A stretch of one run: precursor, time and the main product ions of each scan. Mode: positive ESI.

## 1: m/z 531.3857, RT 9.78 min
m/e,int [%]
89.0597,3
133.0848,3
137.0557,3
209.0763,2
211.0959,3
371.1613,3
528.4590,2
529.2969,3
529.3713,6
529.4077,12
529.4607,36
531.3862,100

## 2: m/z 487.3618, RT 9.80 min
m/e,int [%]
89.0618,3
123.0819,3
419.1805,4
485.2522,3
485.3464,5
487.3611,100

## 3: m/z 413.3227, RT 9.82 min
m/e,int [%]
123.0404,5
209.0780,5
265.1058,4
411.3098,4
413.3252,100

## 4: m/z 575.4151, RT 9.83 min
m/e,int [%]
121.1036,3
181.0837,4
197.0808,4
303.1260,3
329.1676,5
341.1562,3
442.2108,3
573.3109,4
573.3653,5
573.4356,11
575.4122,100

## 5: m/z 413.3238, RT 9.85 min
m/e,int [%]
123.0417,8
179.1045,5
209.0771,6
255.1205,7
267.1204,5
396.4182,5
413.3249,100

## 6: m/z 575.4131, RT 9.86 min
m/e,int [%]
123.0411,3
195.1017,3
197.0869,3
515.4395,4
573.3087,5
573.3559,5
573.3943,10
573.4330,9
573.4775,6
575.4125,100

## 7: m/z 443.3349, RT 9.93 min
m/e,int [%]
123.0404,2
137.0555,4
139.0807,2
181.0891,2
233.1951,2
253.1465,2
255.1236,2
315.1781,2
441.2087,2
441.3423,4
443.3354,100

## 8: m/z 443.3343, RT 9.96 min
m/e,int [%]
123.0436,5
179.0676,2
197.0775,2
223.0960,2
441.3129,4
441.3539,4
443.3345,100

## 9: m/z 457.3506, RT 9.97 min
m/e,int [%]
123.0399,5
135.1178,3
251.1320,4
455.2777,5
455.3378,5
457.3503,100

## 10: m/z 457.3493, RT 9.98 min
m/e,int [%]
123.0799,2
147.1181,3
179.0680,4
181.0817,3
183.0641,3
197.0819,3
231.0827,3
455.2716,3
455.3347,5
457.3505,100

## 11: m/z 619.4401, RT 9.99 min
m/e,int [%]
206.9714,3
248.9809,2
267.9446,3
287.9438,4
289.9428,4
290.9292,3
291.9438,3
311.9489,4
329.9567,4
331.9522,8
333.9509,3
349.9601,3
351.9589,6
352.9419,3
353.9554,6
393.9717,14
395.9645,4
413.9773,8
414.9704,3
415.9729,12
416.9579,3
455.9875,17
457.9842,5
475.9916,17
477.9894,33
478.9858,3
494.0020,3
520.0021,3
540.0057,100
541.0064,7
558.0171,32
617.3257,3
617.3890,3
617.4173,3
617.4611,7
619.4393,44

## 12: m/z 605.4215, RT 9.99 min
m/e,int [%]
137.0637,3
181.0820,5
361.2380,5
389.2383,3
603.2957,6
603.3380,6
603.4438,32
605.4227,100

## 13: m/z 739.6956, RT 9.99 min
m/e,int [%]
153.0514,6
341.2630,5
736.5223,13
737.3937,12
737.5032,45
739.6924,100

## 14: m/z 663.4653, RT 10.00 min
m/e,int [%]
123.0431,7
181.0843,5
193.0822,7
255.1253,6
311.3047,7
361.2300,5
371.1671,6
660.4819,9
661.3579,11
661.4581,14
663.4633,100

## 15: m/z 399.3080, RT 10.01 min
m/e,int [%]
121.0656,12
123.0401,3
137.0951,2
165.0902,6
199.0714,3
209.0769,3
283.2645,4
296.2965,7
311.2962,4
376.1590,2
399.3086,100

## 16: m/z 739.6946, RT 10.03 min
m/e,int [%]
123.0420,7
164.0874,4
181.0830,5
211.0930,5
225.0461,5
361.2330,5
736.4662,4
737.5005,47
739.6948,100

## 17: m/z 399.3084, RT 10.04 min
m/e,int [%]
109.0644,2
121.0642,10
123.0414,4
165.0906,8
166.0937,4
209.0773,4
296.2959,10
311.2956,3
397.2995,4
399.3086,100

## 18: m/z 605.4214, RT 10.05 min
m/e,int [%]
123.0406,3
602.4077,3
603.4394,23
603.5272,3
605.4249,100

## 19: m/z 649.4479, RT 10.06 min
m/e,int [%]
123.0808,4
182.0905,3
209.0755,3
237.1144,3
255.1144,3
359.1685,3
646.3636,4
646.4597,4
646.5139,3
647.3533,7
647.4651,33
649.4482,100

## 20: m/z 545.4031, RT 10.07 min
m/e,int [%]
97.0604,3
139.0787,3
181.0851,3
543.3798,10
543.4413,4
545.4034,100

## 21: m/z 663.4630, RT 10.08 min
m/e,int [%]
177.1120,4
277.2184,4
329.1621,4
351.3102,6
361.2298,5
369.3042,4
496.2684,4
660.4803,5
661.3539,9
661.3985,8
661.4880,13
663.4651,100

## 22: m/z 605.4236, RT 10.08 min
m/e,int [%]
123.0416,6
195.1011,3
197.0781,4
602.4621,4
602.5161,5
603.3008,5
603.3674,5
603.4395,28
603.5144,5
605.4243,100

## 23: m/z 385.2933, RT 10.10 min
m/e,int [%]
83.0874,3
107.0859,4
121.0638,6
123.0432,4
135.0819,5
179.0709,5
183.0626,8
217.1061,4
324.3264,25
325.3273,5
383.3166,4
385.2923,100

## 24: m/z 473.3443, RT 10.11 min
m/e,int [%]
187.0957,2
209.0750,3
470.3780,2
471.3337,12
471.3657,13
473.3446,100

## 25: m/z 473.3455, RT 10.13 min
m/e,int [%]
123.0412,2
471.2476,3
471.3295,14
471.3701,6
473.3471,100

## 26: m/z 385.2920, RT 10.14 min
m/e,int [%]
121.0642,10
123.0431,9
165.0921,3
177.0878,3
197.0780,3
255.1204,7
324.3252,26
325.3317,5
382.4030,3
383.2711,6
385.2935,100

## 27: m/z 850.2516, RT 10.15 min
m/e,int [%]
73.0470,5
149.0445,9
167.0565,6
223.0645,30
224.0649,4
225.0421,10
239.0945,6
266.9995,3
281.0525,11
282.0557,3
285.0104,19
286.0152,4
297.0835,10
299.0617,39
300.0631,8
301.0603,6
302.0581,2
341.0167,6
355.0706,100
356.0718,34
357.0680,19
358.0688,4
359.0277,34
360.0277,9
361.0298,8
371.1020,38
372.1038,13
373.0925,10
374.0935,4
415.0389,4
429.0895,24
430.0923,11
431.0879,7
445.1220,11
446.1222,7
447.1173,2

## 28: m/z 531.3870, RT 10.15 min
m/e,int [%]
123.0393,2
137.0571,2
139.0743,2
215.1287,2
529.2731,2
529.3221,5
529.3676,9
529.4092,10
531.3870,100

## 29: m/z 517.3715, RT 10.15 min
m/e,int [%]
167.0558,2
255.1222,2
267.1230,2
514.4194,2
515.3082,3
515.3546,15
515.3926,19
517.3714,100

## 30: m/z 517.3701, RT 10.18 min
m/e,int [%]
515.3574,14
515.3901,19
517.3703,100

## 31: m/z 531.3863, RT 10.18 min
m/e,int [%]
123.0430,2
529.2980,3
529.4102,11
531.3865,100

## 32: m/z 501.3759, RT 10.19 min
m/e,int [%]
85.0297,2
121.0638,3
223.0917,2
433.1987,3
443.3346,2
498.8129,2
499.3618,8
501.3775,100

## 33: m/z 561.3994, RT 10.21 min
m/e,int [%]
107.0871,2
179.1039,2
307.1510,2
363.1688,2
559.3846,10
559.4197,23
559.5154,2
561.3986,100

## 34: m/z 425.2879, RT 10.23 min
m/e,int [%]
89.0590,4
109.0990,5
123.0786,5
155.1067,4
181.0834,4
182.0898,4
193.0867,5
197.0805,4
251.1273,5
253.1017,4
295.1517,4
324.3271,9
423.2265,4
425.2868,100

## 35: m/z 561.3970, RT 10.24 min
m/e,int [%]
123.0403,4
267.2700,3
487.3896,4
558.4514,4
559.4134,17
559.5049,3
561.3986,100

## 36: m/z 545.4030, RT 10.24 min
m/e,int [%]
181.0835,2
542.3474,3
543.2755,2
543.3834,15
545.4014,100

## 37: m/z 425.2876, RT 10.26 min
m/e,int [%]
121.0656,7
123.0428,6
149.1315,6
181.0835,5
209.0749,5
239.0921,5
250.1578,5
324.3315,8
425.2883,100

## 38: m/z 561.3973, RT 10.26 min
m/e,int [%]
123.0798,3
558.4988,2
559.2760,3
559.3269,4
559.4182,19
559.5024,3
561.3976,100

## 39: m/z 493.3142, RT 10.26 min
m/e,int [%]
89.0611,4
193.1192,5
270.3182,4
490.3005,4
490.3401,18
491.3227,5
493.3138,100

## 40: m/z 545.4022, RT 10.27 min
m/e,int [%]
137.0503,3
543.3898,8
543.4921,3
545.4023,100

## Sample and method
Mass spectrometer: maXis
Run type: blank
Data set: Urine Storage Study 5.16.22
Repository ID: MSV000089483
